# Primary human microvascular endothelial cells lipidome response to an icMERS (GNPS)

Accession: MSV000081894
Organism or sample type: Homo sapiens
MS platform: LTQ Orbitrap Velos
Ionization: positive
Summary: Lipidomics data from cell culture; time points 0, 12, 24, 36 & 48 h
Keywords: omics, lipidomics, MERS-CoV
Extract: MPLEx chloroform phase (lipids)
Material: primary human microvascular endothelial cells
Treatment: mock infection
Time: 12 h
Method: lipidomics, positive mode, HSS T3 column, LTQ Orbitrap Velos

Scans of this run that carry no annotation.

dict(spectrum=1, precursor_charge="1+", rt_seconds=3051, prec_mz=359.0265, mz=[341.3055, 191.1791, 342.2985, 303.3778, 340.4236, 305.2209, 109.0812, 151.1394, 317.3481, 281.1962, 289.2448, 145.1313, 251.1487, 184.1806, 247.2998, 163.1367, 302.2928, 121.1399, 286.3027, 90.9624, 229.0092, 275.3250], rel_int=[100, 53, 40, 36, 27, 25, 20, 19, 16, 16, 15, 14, 14, 13, 13, 12, 11, 10, 10, 10, 10, 9])

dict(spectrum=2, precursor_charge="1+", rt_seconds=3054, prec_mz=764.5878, mz=[706.5673, 623.4880, 579.5455, 183.9784, 578.6011, 577.5776, 746.4808], rel_int=[100, 93, 69, 23, 7, 4, 3])

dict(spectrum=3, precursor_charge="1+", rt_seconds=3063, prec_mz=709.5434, mz=[184.0728, 185.0763, 186.0771, 187.0802, 124.9993], rel_int=[100, 36, 27, 5, 3])

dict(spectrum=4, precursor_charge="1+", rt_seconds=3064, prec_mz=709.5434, mz=[184.0349, 185.0255, 186.0242, 187.0524], rel_int=[100, 36, 29, 4])

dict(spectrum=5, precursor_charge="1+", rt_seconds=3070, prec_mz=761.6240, mz=[576.5854, 184.0363, 703.6200, 743.7396, 621.6290, 575.8835, 744.7812, 483.4371, 620.8381, 577.6887, 753.2760, 726.7166, 705.5008, 185.0450, 283.3280, 702.6815, 378.2130, 227.2645, 579.6868, 549.1920, 522.4675, 718.5885], rel_int=[100, 57, 44, 17, 15, 13, 12, 12, 10, 10, 9, 8, 7, 7, 7, 6, 5, 5, 4, 4, 4, 4])

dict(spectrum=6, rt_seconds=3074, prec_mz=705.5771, mz=[184.0726, 185.0762, 186.0768, 124.9991], rel_int=[100, 27, 11, 2])

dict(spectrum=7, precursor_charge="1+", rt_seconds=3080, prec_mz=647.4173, mz=[591.3574, 535.2950, 647.4197, 479.2325], rel_int=[100, 84, 68, 16])

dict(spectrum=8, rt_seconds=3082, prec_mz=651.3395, mz=[634.3654, 295.2697, 595.3901, 321.9746, 633.6970, 594.3621, 277.2781, 341.3537, 632.4282, 309.3396, 539.3144, 371.0790, 281.3376, 195.1325, 179.1820, 295.9729], rel_int=[100, 75, 61, 36, 25, 13, 9, 6, 5, 5, 4, 3, 3, 2, 2, 2])

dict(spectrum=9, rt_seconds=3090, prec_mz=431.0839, mz=[343.0555, 342.0789, 341.0462, 361.0307, 359.0305, 360.0685], rel_int=[100, 18, 17, 17, 3, 3])

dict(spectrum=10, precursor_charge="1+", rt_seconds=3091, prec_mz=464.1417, mz=[343.0139, 361.0245, 431.0829, 149.0440, 342.0163, 341.0193, 360.0286, 359.0277, 151.0414, 291.6925, 172.0173, 259.9137, 426.4225, 131.0150, 105.0719, 164.0712, 359.1515, 178.0796, 293.0648, 449.5453, 181.9688, 256.9187], rel_int=[100, 78, 35, 20, 17, 11, 9, 9, 8, 7, 7, 6, 6, 6, 6, 6, 6, 6, 6, 5, 5, 5])

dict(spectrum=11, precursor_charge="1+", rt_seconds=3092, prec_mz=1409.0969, mz=[889.6788, 706.6069, 703.6641, 704.6376, 888.8914, 705.7482, 887.7638, 720.6304, 886.6974, 717.6543, 685.6559], rel_int=[100, 80, 75, 23, 22, 19, 16, 9, 8, 3, 3])

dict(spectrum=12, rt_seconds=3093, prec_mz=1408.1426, mz=[704.6803, 703.6530, 887.7806, 705.6599, 886.8243, 888.8480, 886.1816, 718.7882, 717.7428, 686.6733], rel_int=[100, 69, 68, 35, 34, 31, 5, 5, 3, 3])

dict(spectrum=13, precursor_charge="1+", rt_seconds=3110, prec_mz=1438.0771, mz=[706.5963, 732.6238, 746.5996, 720.6105, 733.5576, 707.5830, 915.6990, 731.9556, 889.6425, 1379.0968, 730.6818], rel_int=[100, 99, 15, 13, 10, 9, 6, 6, 6, 5, 2])

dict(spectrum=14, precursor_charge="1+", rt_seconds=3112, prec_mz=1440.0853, mz=[733.6818, 707.6633, 732.7300, 706.7052, 734.6627, 708.6357, 747.7158, 721.6818, 746.7191, 720.6747, 916.7483, 1380.1194, 890.7535, 889.7175, 915.7385, 1381.2135, 748.7192, 722.6627, 917.7675], rel_int=[100, 95, 93, 88, 24, 19, 15, 14, 13, 12, 7, 7, 7, 5, 4, 4, 3, 3, 2])

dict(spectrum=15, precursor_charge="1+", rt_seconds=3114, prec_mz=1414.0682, mz=[706.7921, 707.5973, 708.4656, 721.6124, 720.6494, 890.6715, 889.7147, 1354.0773, 722.6041], rel_int=[100, 82, 21, 14, 13, 7, 4, 4, 3])

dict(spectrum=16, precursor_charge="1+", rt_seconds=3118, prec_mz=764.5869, mz=[623.5607, 706.5868, 579.5508, 184.0796], rel_int=[100, 81, 25, 20])

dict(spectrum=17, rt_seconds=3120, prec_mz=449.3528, mz=[431.4942, 291.2163, 290.1849, 141.1250, 142.1638, 309.2188, 289.1447, 413.4506, 308.2030, 391.4368, 100.1304, 86.1094, 373.4539, 149.0428, 433.1791, 432.3074, 307.1641, 137.1020, 407.4703, 393.4172, 151.1517, 139.0720], rel_int=[100, 63, 62, 61, 48, 32, 29, 20, 18, 18, 10, 9, 7, 6, 6, 6, 5, 5, 5, 5, 5, 4])

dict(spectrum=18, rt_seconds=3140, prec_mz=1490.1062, mz=[758.6392, 732.6266, 746.6422, 757.7983, 772.6763, 733.6365, 1431.0499, 756.6400, 941.7325, 915.6906, 734.6198, 783.6684, 759.3489], rel_int=[100, 95, 14, 13, 13, 9, 6, 6, 6, 6, 5, 2, 2])

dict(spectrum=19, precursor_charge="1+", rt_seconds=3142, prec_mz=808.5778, mz=[184.0602, 283.2705, 227.1841, 185.0501, 255.2496, 186.1068], rel_int=[100, 19, 12, 9, 7, 2])

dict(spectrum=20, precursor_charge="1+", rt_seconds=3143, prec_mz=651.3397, mz=[634.3937, 295.2989, 322.0374, 633.7105, 277.3376, 595.4108, 632.4539, 591.5526], rel_int=[100, 74, 44, 27, 13, 9, 4, 3])

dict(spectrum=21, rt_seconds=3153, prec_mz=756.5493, mz=[184.0104, 696.4926, 697.5192, 572.6058, 695.5270, 573.5860], rel_int=[100, 32, 20, 5, 4, 2])

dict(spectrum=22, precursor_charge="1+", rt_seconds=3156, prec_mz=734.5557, mz=[184.0715, 185.0632, 186.0675], rel_int=[100, 25, 11])

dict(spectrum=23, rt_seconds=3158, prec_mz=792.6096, mz=[607.6152, 734.6380, 184.0332, 606.6315, 605.6030, 651.6056, 733.5293], rel_int=[100, 23, 18, 17, 14, 14, 9])

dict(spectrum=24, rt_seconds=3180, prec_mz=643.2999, mz=[626.1352, 267.2657, 342.0779, 269.3396, 340.0752, 624.8524, 341.1593, 623.8706, 249.1411], rel_int=[100, 26, 11, 11, 7, 6, 6, 4, 3])

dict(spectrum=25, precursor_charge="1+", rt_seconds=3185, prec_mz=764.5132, mz=[184.0725, 623.5008, 283.2620, 227.1996, 255.2308, 95.0848, 124.9992, 313.2725, 131.0849, 91.0534, 109.1005, 119.0850, 239.2361, 117.0693, 145.1006, 105.0692, 93.0693], rel_int=[100, 37, 32, 32, 25, 5, 4, 3, 3, 3, 3, 3, 2, 2, 2, 2, 2])

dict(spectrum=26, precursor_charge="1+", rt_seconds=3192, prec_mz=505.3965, mz=[487.5215, 449.5076, 488.5942, 447.3658, 469.4187, 459.4347, 497.1556, 445.9846, 123.1419, 477.4211, 450.3463, 421.3689, 448.7505, 235.2712, 431.4785, 347.3209, 266.2305, 221.1348, 137.1807, 463.5279, 239.2872, 265.2190], rel_int=[100, 25, 9, 7, 7, 6, 6, 5, 4, 4, 4, 4, 3, 3, 3, 3, 2, 2, 2, 2, 2, 2])

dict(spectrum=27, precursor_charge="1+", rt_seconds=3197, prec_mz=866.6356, mz=[681.6184, 808.6595, 735.6270, 184.0224, 682.2529, 848.8438, 807.6042, 734.6425, 849.6262, 680.6480, 831.9070, 679.6923, 297.3279, 524.8083], rel_int=[100, 39, 14, 11, 5, 5, 4, 4, 3, 3, 3, 2, 2, 2])

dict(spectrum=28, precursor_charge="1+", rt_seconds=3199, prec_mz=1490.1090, mz=[758.6058, 759.5757, 732.5764, 733.5615, 772.6050, 746.6294, 773.5959, 747.5905, 1432.1080, 942.6383, 941.6205, 916.6449, 915.5946], rel_int=[100, 94, 91, 78, 15, 14, 12, 11, 9, 6, 6, 5, 4])

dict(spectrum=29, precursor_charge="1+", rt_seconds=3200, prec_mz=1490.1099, mz=[758.6477, 732.6001, 746.6667, 772.6989, 941.7279, 1431.1265, 915.7150, 759.2742], rel_int=[100, 93, 13, 11, 7, 5, 4, 2])

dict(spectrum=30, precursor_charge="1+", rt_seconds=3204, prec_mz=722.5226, mz=[364.3245, 184.0917, 362.3036, 359.3049, 704.6426, 185.1086, 361.3133, 598.5662, 662.5396, 581.6519, 186.1345, 266.3157], rel_int=[100, 53, 31, 30, 17, 15, 9, 8, 6, 5, 4, 3])

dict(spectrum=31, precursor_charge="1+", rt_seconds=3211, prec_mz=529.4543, mz=[511.4475, 512.3281, 473.4609, 398.4789, 217.2687, 483.5320, 319.3918, 245.1462, 345.3798, 191.2272, 361.3953, 512.9686, 455.5571, 339.2645, 221.2071, 263.2640, 384.4565, 385.4518, 482.5062, 204.0898, 487.5477, 222.2815], rel_int=[100, 51, 30, 17, 9, 9, 8, 8, 6, 6, 6, 6, 6, 6, 5, 5, 5, 5, 5, 4, 4, 4])

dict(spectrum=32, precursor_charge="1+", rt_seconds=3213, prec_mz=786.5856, mz=[184.0726, 185.0761, 186.0768, 124.9992], rel_int=[100, 23, 10, 9])

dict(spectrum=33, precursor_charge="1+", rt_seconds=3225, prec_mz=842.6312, mz=[657.6073, 184.0265, 656.8295, 784.6556, 655.6143, 783.6487, 701.7112], rel_int=[100, 24, 10, 6, 4, 3, 2])

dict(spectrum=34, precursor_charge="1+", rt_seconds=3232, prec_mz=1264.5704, mz=[1229.2124, 649.7952, 899.8981, 1080.2194, 721.7175, 898.9126, 1246.0431, 898.2177, 309.3429, 1246.6791, 1061.9861, 1153.1255, 832.9901, 308.2102, 1091.1339, 556.5707, 811.9490, 574.7396, 809.8898, 666.6298, 1233.0504, 661.4801], rel_int=[100, 62, 60, 56, 48, 43, 40, 40, 38, 34, 33, 30, 28, 28, 25, 23, 23, 22, 22, 21, 21, 20])

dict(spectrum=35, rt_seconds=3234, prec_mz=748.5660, mz=[184.0726, 185.0761, 186.0769, 748.5729], rel_int=[100, 24, 10, 3])

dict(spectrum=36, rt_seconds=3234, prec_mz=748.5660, mz=[184.0660, 390.3043, 388.2798, 185.0877, 359.3590, 730.6094, 362.2506, 186.1266, 607.5428, 563.5976, 361.2944, 387.3781, 624.6252, 364.3310], rel_int=[100, 82, 41, 25, 20, 19, 11, 11, 9, 8, 7, 6, 5, 4])

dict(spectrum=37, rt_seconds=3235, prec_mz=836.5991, mz=[651.5760, 184.0594, 185.0547, 186.0729, 678.5519, 677.5784, 738.6600, 652.2390], rel_int=[100, 50, 14, 4, 4, 3, 3, 3])

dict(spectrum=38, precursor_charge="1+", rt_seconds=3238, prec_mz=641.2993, mz=[624.2888, 267.2466, 340.0385, 623.0779], rel_int=[100, 49, 20, 8])

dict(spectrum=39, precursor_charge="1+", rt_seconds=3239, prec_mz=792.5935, mz=[651.6378, 184.0835, 607.6627, 650.7216, 649.6811, 606.7029, 605.6501], rel_int=[100, 49, 28, 20, 8, 6, 4])

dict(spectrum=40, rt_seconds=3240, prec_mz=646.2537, mz=[628.6223, 627.7035, 629.4094, 600.7080, 268.3016, 610.6335, 590.4954, 601.6750, 267.3291, 255.2570, 227.0979, 589.5962, 485.2961, 588.6190, 307.2674, 571.7227, 558.7999, 555.6745, 283.2569, 544.5717, 638.1801, 478.6706], rel_int=[100, 43, 35, 17, 13, 11, 10, 10, 10, 9, 8, 7, 7, 6, 6, 5, 5, 5, 5, 5, 5, 5])

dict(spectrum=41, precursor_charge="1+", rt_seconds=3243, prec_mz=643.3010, mz=[626.1463, 269.3375, 340.0740, 342.0809, 624.3439, 341.0873], rel_int=[100, 12, 7, 7, 4, 3])

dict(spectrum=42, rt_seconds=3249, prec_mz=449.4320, mz=[431.4087, 309.3068, 323.3397, 281.2495, 267.2190, 365.3816, 253.2469, 295.2797, 225.1882, 337.3010, 239.2264, 291.2153, 403.4580, 211.1786, 379.4262, 141.1237, 393.4128, 197.1450, 351.4245, 290.1571, 142.1823, 169.1467], rel_int=[100, 32, 28, 27, 26, 26, 21, 21, 20, 20, 19, 19, 15, 15, 15, 14, 14, 14, 13, 12, 11, 10])

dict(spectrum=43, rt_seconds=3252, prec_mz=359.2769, mz=[267.2712, 341.3825, 135.1468, 201.2235, 247.2417, 191.1903, 121.1195, 129.1264, 213.2139, 131.1647, 105.1353, 189.0740, 169.0528, 199.1674, 219.1725, 133.1153, 161.1624, 91.1174, 203.1646, 175.1312, 251.1625, 342.3097], rel_int=[100, 99, 97, 67, 65, 57, 39, 38, 34, 29, 25, 21, 19, 19, 19, 18, 17, 17, 16, 16, 15, 14])

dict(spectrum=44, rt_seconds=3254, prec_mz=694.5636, mz=[184.0725, 185.0761, 186.0768, 124.9989], rel_int=[100, 27, 12, 3])

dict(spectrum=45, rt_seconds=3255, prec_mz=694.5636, mz=[184.0763, 185.0673, 186.0662], rel_int=[100, 31, 15])

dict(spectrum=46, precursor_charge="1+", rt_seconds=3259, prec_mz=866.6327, mz=[184.0726, 681.5754, 307.2614, 309.2820, 590.7721, 603.9581, 91.0533, 840.7616, 589.7125, 95.0834, 796.1960, 322.0222, 169.9367, 319.6923, 413.3551, 146.9079, 180.9994, 322.0451], rel_int=[100, 23, 10, 5, 5, 5, 5, 4, 4, 4, 4, 4, 4, 4, 4, 3, 3, 3])

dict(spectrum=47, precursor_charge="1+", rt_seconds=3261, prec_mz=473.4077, mz=[361.2800, 360.2904, 135.0250, 248.1807, 247.1366, 359.2170, 249.1637, 417.3285, 136.0200, 137.0026, 342.4202, 455.5191, 132.1624, 202.1799, 351.3871, 89.0830, 361.8912, 201.2528, 177.1219, 107.1446], rel_int=[100, 64, 39, 23, 18, 18, 18, 16, 14, 13, 10, 8, 6, 4, 4, 3, 3, 3, 3, 2])

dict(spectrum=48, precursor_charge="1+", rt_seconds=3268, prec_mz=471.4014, mz=[359.3263, 135.0212, 247.1068, 358.7173, 113.1332, 201.1638, 89.0091, 357.3363, 107.0995], rel_int=[100, 40, 34, 11, 4, 4, 3, 2, 2])

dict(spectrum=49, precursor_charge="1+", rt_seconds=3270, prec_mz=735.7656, mz=[184.0725, 368.3871, 369.3903, 185.0762, 361.2726, 387.2873, 186.0769, 124.9992, 376.2578], rel_int=[100, 92, 87, 7, 5, 5, 4, 3, 2])

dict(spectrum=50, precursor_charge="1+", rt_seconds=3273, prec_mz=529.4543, mz=[511.4691, 412.4744, 473.2957, 217.0765, 483.5562, 512.4838, 189.2049, 493.5901, 466.5233, 389.3367, 221.1961, 306.2303, 492.4932, 459.4256, 485.1590, 191.0574], rel_int=[100, 34, 16, 16, 10, 9, 7, 5, 4, 4, 4, 3, 2, 2, 2, 2])

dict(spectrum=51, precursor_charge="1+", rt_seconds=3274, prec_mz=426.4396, mz=[263.0570, 179.0001, 247.0628, 194.9959, 408.4129, 259.2053, 210.9908, 279.0883, 265.0718, 396.4154, 261.0759, 197.0099, 337.2975, 180.9817, 259.0786, 259.7917, 246.2998, 420.6528, 215.0092, 320.1238, 185.9182], rel_int=[100, 76, 75, 64, 56, 51, 51, 46, 42, 41, 38, 34, 28, 28, 28, 27, 27, 27, 24, 24, 24])

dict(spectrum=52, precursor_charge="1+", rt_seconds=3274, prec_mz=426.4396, mz=[329.0725, 408.4137, 259.2109, 261.0078, 396.4103, 409.4312, 247.1410, 195.1253, 279.1687, 179.0453, 347.1914, 353.2244, 397.3888, 384.3486, 173.0706, 356.3447, 181.1428, 345.2641, 131.1217, 324.3281, 277.1821, 263.0142], rel_int=[100, 93, 87, 82, 68, 66, 54, 37, 24, 23, 19, 17, 17, 16, 16, 15, 14, 13, 12, 11, 10, 10])

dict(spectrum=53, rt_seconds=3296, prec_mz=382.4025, mz=[382.4059, 327.0846, 364.4895, 282.3110], rel_int=[100, 11, 2, 1])

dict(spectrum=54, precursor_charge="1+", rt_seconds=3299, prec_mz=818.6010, mz=[184.0268, 633.6337, 677.5842, 759.5506, 632.6368, 635.6515, 631.5839], rel_int=[100, 36, 13, 11, 3, 2, 2])

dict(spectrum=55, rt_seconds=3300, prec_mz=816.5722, mz=[631.6107, 675.5379, 184.0387, 630.7655, 550.3298, 757.5558, 629.6594], rel_int=[100, 47, 17, 4, 3, 2, 2])

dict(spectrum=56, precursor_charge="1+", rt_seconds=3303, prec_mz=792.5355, mz=[651.5461, 184.0648, 607.5697, 606.5656, 605.5763, 652.1754], rel_int=[100, 20, 20, 4, 3, 3])

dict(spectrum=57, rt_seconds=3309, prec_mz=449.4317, mz=[431.4474, 309.2785, 365.3614, 323.3205, 291.1954, 267.2333, 281.2419, 295.2314, 253.2228, 351.3248, 337.3010, 239.1914, 141.1088, 225.1881, 393.3609, 290.2309, 379.4319, 197.2171, 403.4469, 211.2621, 179.1642, 137.1509], rel_int=[100, 36, 28, 25, 23, 22, 22, 21, 21, 19, 18, 18, 18, 17, 16, 16, 16, 14, 14, 12, 10, 10])

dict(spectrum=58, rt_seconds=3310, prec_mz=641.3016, mz=[624.2893, 623.6170, 309.2945, 267.2355, 585.4047, 622.6938, 340.1076, 333.3805, 459.3395, 584.7568, 310.2667, 515.4210, 529.3947, 557.6093, 595.6745, 621.9366, 480.4977, 379.3284, 510.4225, 323.3592, 583.6642, 605.7703], rel_int=[100, 69, 59, 52, 44, 28, 18, 14, 7, 6, 6, 5, 5, 4, 3, 3, 3, 3, 3, 3, 3, 3])

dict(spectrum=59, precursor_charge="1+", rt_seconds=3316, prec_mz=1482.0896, mz=[735.5847, 747.5568, 748.6151, 746.5844, 736.5829, 734.6631, 766.6475, 716.6033, 1422.9788, 761.6079, 749.5791, 931.7511, 930.7203, 750.6144, 929.7214, 762.6287, 760.6526, 919.8000, 737.4261, 918.7612, 730.6626, 917.8890], rel_int=[100, 98, 72, 56, 55, 51, 36, 20, 16, 14, 11, 8, 7, 7, 7, 6, 6, 5, 5, 3, 3, 3])

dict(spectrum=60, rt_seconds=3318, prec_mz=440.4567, mz=[422.4623, 384.1709, 366.3711, 423.3576, 383.1631, 385.2514], rel_int=[100, 19, 7, 5, 4, 3])

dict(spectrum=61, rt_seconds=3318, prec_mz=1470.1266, mz=[735.7043, 734.7162, 736.6914, 749.7094, 748.7122, 750.7244, 918.8062, 1411.2402, 919.7745, 917.8743], rel_int=[100, 57, 53, 13, 8, 7, 5, 5, 4, 3])

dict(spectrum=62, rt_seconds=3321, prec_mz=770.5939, mz=[184.0502, 727.5607, 185.0397, 186.0527, 629.6144, 647.6339], rel_int=[100, 33, 26, 9, 9, 4])

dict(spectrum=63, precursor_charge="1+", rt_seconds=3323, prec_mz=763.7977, mz=[184.0725, 185.0760, 382.4025, 186.0768, 124.9992, 187.0803], rel_int=[100, 29, 26, 19, 8, 2])
